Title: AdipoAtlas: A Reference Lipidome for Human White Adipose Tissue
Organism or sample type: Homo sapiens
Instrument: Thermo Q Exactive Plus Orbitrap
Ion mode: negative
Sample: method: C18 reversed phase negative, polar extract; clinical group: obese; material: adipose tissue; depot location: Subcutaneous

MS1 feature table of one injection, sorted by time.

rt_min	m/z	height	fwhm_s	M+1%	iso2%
4.14	288.937	8.1e4	6	18	-
4.17	294.953	1.2e5	80	-	-
4.21	293.212	8.0e4	25	22	-
4.22	132.868	1.2e6	7	-	-
4.22	277.181	9.9e4	11	22	-
4.22	271.228	6.2e4	14	-	-
4.26	387.156	4.2e4	9	-	-
4.27	288.937	8.7e4	8	-	-
4.30	346.145	5.1e4	12	-	-
4.30	222.985	4.7e4	251	-	-
4.33	421.227	4.8e5	12	21	5
4.33	397.226	3.4e5	12	20	4
4.33	339.218	6.8e4	11	-	-
4.33	489.214	6.0e4	10	25	-
4.33	465.214	3.9e4	11	-	-
4.36	206.973	7.9e5	11	-	-
4.36	169.833	5.0e4	48	-	-
4.37	326.188	2.1e5	6	-	-
4.40	234.150	3.7e4	9	-	-
4.42	288.937	8.9e4	15	-	-
4.43	206.973	7.7e5	5	-	-
4.43	168.836	4.2e4	185	-	-
4.43	393.172	2.0e5	13	22	-
4.43	461.159	6.7e4	15	27	-
4.43	170.833	5.9e4	207	-	-
4.43	529.147	3.6e4	12	-	-
4.45	441.253	1.5e5	12	22	-
4.49	326.188	2.6e5	9	-	-
4.50	250.145	9.1e5	10	14	-
4.54	132.868	1.2e6	3	-	-
4.55	132.868	1.2e6	3	-	-
4.57	172.958	4.1e4	6	-	-
4.57	172.830	4.0e4	174	-	-
4.59	485.279	7.9e4	11	28	-
4.59	378.157	6.3e4	9	-	-
4.60	361.167	2.6e5	9	16	5
4.60	297.243	2.5e5	13	21	-
4.60	319.228	1.1e5	16	22	-
4.60	429.154	6.2e4	10	-	-
4.61	507.273	5.6e4	10	29	-
